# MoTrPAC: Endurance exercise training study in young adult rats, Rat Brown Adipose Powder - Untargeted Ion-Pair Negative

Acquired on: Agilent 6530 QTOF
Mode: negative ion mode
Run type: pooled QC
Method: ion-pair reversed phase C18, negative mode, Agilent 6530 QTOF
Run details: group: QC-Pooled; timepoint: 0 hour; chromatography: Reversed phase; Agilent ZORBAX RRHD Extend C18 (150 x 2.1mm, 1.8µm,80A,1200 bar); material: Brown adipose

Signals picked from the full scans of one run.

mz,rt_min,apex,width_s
305.025,7.11,5.6e3,13
358.947,7.11,5.2e3,10
516.955,7.11,4.4e3,9
143.992,7.11,4.3e3,8
440.963,7.11,4.2e3,10
587.003,7.11,4.2e3,6
456.996,7.11,3.7e3,8
522.969,7.11,3.3e3,9
219.979,7.11,3.2e3,11
347.012,7.11,2.9e3,8
334.978,7.11,2.9e3,16
598.956,7.11,2.8e3,9
325.029,7.11,2.7e3,5
469.029,7.11,2.6e3,13
425.974,7.11,2.3e3,7
223.021,7.11,2.2e3,9
383.986,7.11,2.2e3,7
518.952,7.11,2.1e3,11
464.995,7.11,2.0e3,11
534.922,7.11,2.0e3,8
505.002,7.13,9.1e3,8
480.985,7.13,5.8e3,7
387.027,7.13,5.2e3,10
416.983,7.13,4.0e3,15
176.989,7.13,3.2e3,9
248.965,7.16,1.0e4,5
782.060,7.16,8.6e3,11
204.975,7.16,8.5e3,5
319.044,7.16,6.3e3,12
993.129,7.16,6.0e3,4
804.044,7.16,2.8e3,4
906.135,7.16,2.5e3,6
800.026,7.16,2.4e3,10
856.099,7.16,2.4e3,9
310.036,7.16,2.4e3,5
796.074,7.16,2.3e3,7
326.050,7.16,2.2e3,3
955.618,7.16,2.1e3,8
576.031,7.18,8.1e3,8
774.097,7.18,7.8e3,7
125.018,7.18,4.7e3,6
578.027,7.18,4.1e3,8
746.109,7.18,3.8e3,10
778.043,7.18,2.4e3,9
551.044,7.18,2.2e3,9
727.098,7.18,2.2e3,11
982.152,7.20,7.8e3,8
673.093,7.20,4.6e3,10
699.081,7.20,3.0e3,8
613.073,7.20,2.6e3,8
963.151,7.21,5.1e3,8
408.011,7.21,3.0e3,8
951.606,7.21,2.2e3,6
657.990,7.21,2.1e3,9
1012.631,7.23,1.0e4,8
1015.639,7.23,8.3e3,8
831.116,7.23,4.8e3,8
603.049,7.23,4.6e3,9
559.029,7.23,3.8e3,7
655.995,7.23,3.5e3,10
787.117,7.23,2.7e3,8
962.597,7.23,2.7e3,8
681.075,7.23,2.4e3,7
577.034,7.23,2.1e3,8
698.079,7.25,8.9e3,9
638.024,7.25,6.9e3,12
859.137,7.25,6.2e3,5
954.616,7.25,4.9e3,7
700.076,7.25,4.2e3,11
820.091,7.25,3.3e3,9
1064.629,7.25,2.9e3,8
1023.619,7.25,2.8e3,7
730.089,7.25,2.3e3,9
673.595,7.25,2.2e3,8
965.606,7.25,2.2e3,5
1017.139,7.25,2.1e3,8
826.107,7.25,2.1e3,9
300.043,7.26,6.9e3,14
922.131,7.26,5.1e3,8
726.043,7.26,5.1e3,5
802.034,7.26,4.1e3,10
944.118,7.26,2.5e3,10
766.086,7.26,2.4e3,9
842.073,7.26,2.3e3,10
718.022,7.26,2.1e3,9
119.948,7.28,4.1e3,5
1023.102,7.30,3.6e3,5
1029.123,7.30,3.1e3,4
1127.090,7.30,2.3e3,7
319.954,7.31,2.7e3,8
1105.109,7.31,2.5e3,7
1092.111,7.31,2.4e3,5
222.953,7.31,2.2e3,8
385.040,7.33,7.0e3,5
491.999,7.33,2.6e3,6
494.056,7.33,2.3e3,8
667.078,7.35,8.8e3,6
421.970,7.35,8.1e3,9
344.027,7.35,7.7e3,8
502.016,7.35,6.5e3,7
